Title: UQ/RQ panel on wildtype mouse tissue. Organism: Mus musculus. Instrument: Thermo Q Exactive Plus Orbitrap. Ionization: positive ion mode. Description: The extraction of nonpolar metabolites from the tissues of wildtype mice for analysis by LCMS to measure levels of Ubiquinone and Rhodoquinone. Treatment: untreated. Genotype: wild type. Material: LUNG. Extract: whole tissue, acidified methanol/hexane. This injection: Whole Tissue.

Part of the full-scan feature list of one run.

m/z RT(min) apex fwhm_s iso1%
968.644 4.71 6.0e4 22 -
639.339 4.72 9.6e4 84 38
882.668 4.72 6.2e4 14 -
941.733 4.73 6.5e4 31 -
690.629 4.75 6.1e4 5 47
608.503 4.77 5.6e4 4 37
646.614 4.79 1.2e6 4 47
628.604 4.79 9.7e5 4 45
668.597 4.79 2.4e5 3 42
666.642 4.79 1.5e5 5 42
727.410 4.79 5.7e4 31 -
685.393 4.80 1.1e6 78 -
621.430 4.80 1.2e5 26 -
602.590 4.81 1.9e5 7 -
649.430 4.81 8.3e4 22 -
722.503 4.81 5.8e4 39 -
620.599 4.82 2.1e5 6 49
770.612 4.84 6.0e4 4 -
769.599 4.85 5.9e4 6 -
998.291 4.90 1.2e5 4 74
660.615 4.90 8.4e4 4 42
871.731 4.92 5.7e4 9 -
605.525 4.93 8.9e4 17 25
616.597 4.94 1.1e5 9 -
634.619 4.94 1.1e5 6 47
701.513 4.94 9.7e4 4 61
608.601 4.94 7.3e4 5 50
631.624 4.94 6.5e4 18 -
680.586 4.94 6.2e4 3 41
750.406 4.95 1.7e5 3 -
647.464 4.95 1.6e5 4 53
752.405 4.95 8.0e4 3 -
610.186 4.97 2.1e6 4 59
603.524 4.97 5.8e5 18 38
686.395 4.97 4.4e5 77 -
631.115 4.97 3.8e5 3 60
731.422 4.97 1.5e5 73 27
611.337 4.97 1.2e5 3 -
881.657 4.97 8.5e4 44 89
683.365 4.97 8.2e4 46 -
615.622 4.97 6.8e4 9 -
927.717 4.98 7.3e4 50 -
741.530 5.01 7.5e4 5 -
797.651 5.01 7.4e4 3 64
787.584 5.01 5.5e4 12 -
648.630 5.02 1.6e6 6 45
630.620 5.02 1.2e6 6 45
742.523 5.02 5.7e4 5 -
771.627 5.02 5.7e4 2 54
670.611 5.03 1.6e5 8 45
638.661 5.03 8.8e4 15 44
750.539 5.03 5.5e4 4 -
610.627 5.04 3.8e5 15 43
752.508 5.04 1.0e5 95 -
925.691 5.04 6.8e4 9 67
775.436 5.05 7.6e4 10 -
622.615 5.06 4.3e5 4 48
604.605 5.06 3.3e5 6 48
644.592 5.08 8.3e4 4 39
709.493 5.08 7.7e4 5 -
743.419 5.08 6.3e4 9 -
793.688 5.09 7.8e5 3 61
841.694 5.09 9.4e4 12 -
755.558 5.09 5.9e4 6 48
708.617 5.10 9.1e4 4 40
713.568 5.10 8.9e4 4 -
915.707 5.10 8.5e4 27 -
703.531 5.15 6.7e4 6 58
651.650 5.15 6.6e4 6 -
886.721 5.16 7.1e4 6 -
888.779 5.16 7.1e4 15 32
649.433 5.16 6.8e4 27 -
865.694 5.17 6.7e4 7 -
914.762 5.18 6.2e4 7 -
736.545 5.20 5.9e4 12 -
624.636 5.20 5.9e4 7 -
636.631 5.23 2.2e5 6 48
618.620 5.23 1.8e5 6 46
621.431 5.26 7.5e4 6 -
886.704 5.27 1.0e5 48 54
705.133 5.31 2.4e5 4 64
638.657 5.31 1.0e5 15 43
775.435 5.31 6.7e4 15 -
743.432 5.31 6.0e4 14 -
684.205 5.32 1.4e6 4 66
890.799 5.33 8.9e4 13 -
615.577 5.34 5.7e5 12 44
843.720 5.34 7.2e4 13 53
631.545 5.35 1.4e5 15 -
870.725 5.35 1.2e5 14 59
917.708 5.35 1.1e5 49 -
939.742 5.35 8.2e4 3 -
914.756 5.35 6.8e4 10 -
731.544 5.35 6.8e4 93 -
963.686 5.35 6.4e4 12 51
943.746 5.35 6.2e4 9 -
881.646 5.35 6.2e4 7 -
821.721 5.36 2.8e5 3 62
891.692 5.36 1.4e5 3 -
628.378 5.37 9.9e4 5 42
923.761 5.37 6.7e4 49 -
866.710 5.37 5.9e4 42 -
867.707 5.38 2.0e5 12 -
672.627 5.38 1.1e5 6 45
862.754 5.38 7.4e4 7 -
709.501 5.39 8.4e4 24 -
650.646 5.40 1.4e6 6 47
632.637 5.40 9.3e5 7 50
968.797 5.40 6.8e4 3 78
973.734 5.40 5.6e4 7 68
989.700 5.41 1.4e5 4 64
868.721 5.41 1.2e5 33 -
936.714 5.41 9.3e4 156 -
887.670 5.41 7.6e4 4 -
819.603 5.41 7.0e4 180 -
699.603 5.41 6.7e4 5 53
891.675 5.41 6.4e4 2 -
949.677 5.41 6.2e4 16 -
888.787 5.42 7.3e4 8 -
721.594 5.42 5.8e4 3 35
925.689 5.43 6.5e4 11 -
915.697 5.43 5.9e4 4 -
965.698 5.45 2.0e5 6 59
939.699 5.45 1.5e5 6 -
944.772 5.45 1.3e5 6 81
918.745 5.45 1.1e5 7 -
940.691 5.49 9.2e4 7 72
925.706 5.49 7.7e4 7 -
683.382 5.49 6.2e4 3 -
916.675 5.56 1.5e5 6 -
889.663 5.56 1.3e5 21 -
887.714 5.56 9.6e4 22 -
890.650 5.56 8.4e4 4 -
864.634 5.56 7.1e4 7 -
683.366 5.56 6.3e4 4 -
894.739 5.57 1.9e5 17 -
871.740 5.57 1.4e5 15 60
899.711 5.57 1.1e5 5 58
621.438 5.57 1.0e5 22 -
991.718 5.57 8.6e4 6 73
970.795 5.57 7.4e4 7 68
865.679 5.57 6.7e4 8 -
842.719 5.57 6.3e4 8 -
785.596 5.57 5.9e4 12 -
888.766 5.57 5.8e4 9 -
865.670 5.59 6.1e4 6 -
727.388 5.59 5.9e4 12 -
612.610 5.60 3.3e5 280 -
913.725 5.60 1.4e5 46 58
939.744 5.60 9.8e4 200 63
891.682 5.60 9.8e4 9 37
649.430 5.60 7.2e4 113 -
944.752 5.60 6.3e4 5 70
881.661 5.64 8.1e4 12 -
892.797 5.64 5.7e4 12 -
916.691 5.65 6.3e4 4 -
890.784 5.66 7.0e4 10 37
743.430 5.66 5.6e4 70 -
864.785 5.70 5.6e4 6 -
665.453 5.72 8.8e4 7 35
915.685 5.73 2.3e5 9 58
899.715 5.73 1.1e5 18 -
891.665 5.73 8.0e4 9 -
709.496 5.74 7.0e4 14 -
946.791 5.77 1.8e5 6 69
900.707 5.77 7.2e4 7 -
920.769 5.78 2.7e5 9 -
951.742 5.78 1.5e5 6 67
967.714 5.79 2.7e5 7 67
925.730 5.79 2.4e5 7 71
941.701 5.80 4.6e5 8 67
890.646 5.81 6.1e4 5 -
665.460 5.85 8.5e4 11 -
917.701 5.86 5.2e5 7 64
896.762 5.86 2.6e5 10 76
866.676 5.86 1.5e5 7 -
839.658 5.86 1.3e5 11 -
840.672 5.86 8.3e4 10 72
903.747 5.86 7.1e4 4 -
901.727 5.87 2.8e5 7 69
849.703 5.88 9.9e4 6 71
844.747 5.88 8.9e4 7 46
865.672 5.90 2.6e5 8 -
813.639 5.90 8.0e4 9 77
615.591 5.90 5.6e4 10 -
891.685 5.91 4.0e5 10 62
875.713 5.91 2.1e5 9 54
870.753 5.91 2.1e5 9 57
928.727 5.91 5.9e4 16 -
758.223 5.96 7.1e5 7 75
779.152 5.97 1.1e5 6 79
941.723 5.97 8.0e4 23 -
953.748 5.97 7.6e4 4 -
775.436 5.97 6.8e4 21 -
929.715 5.97 6.6e4 21 64
701.399 5.97 5.9e4 18 -
923.759 5.98 1.0e5 7 -
923.796 6.04 1.4e5 4 -
897.759 6.06 1.6e5 20 -
639.352 6.11 6.1e4 19 -
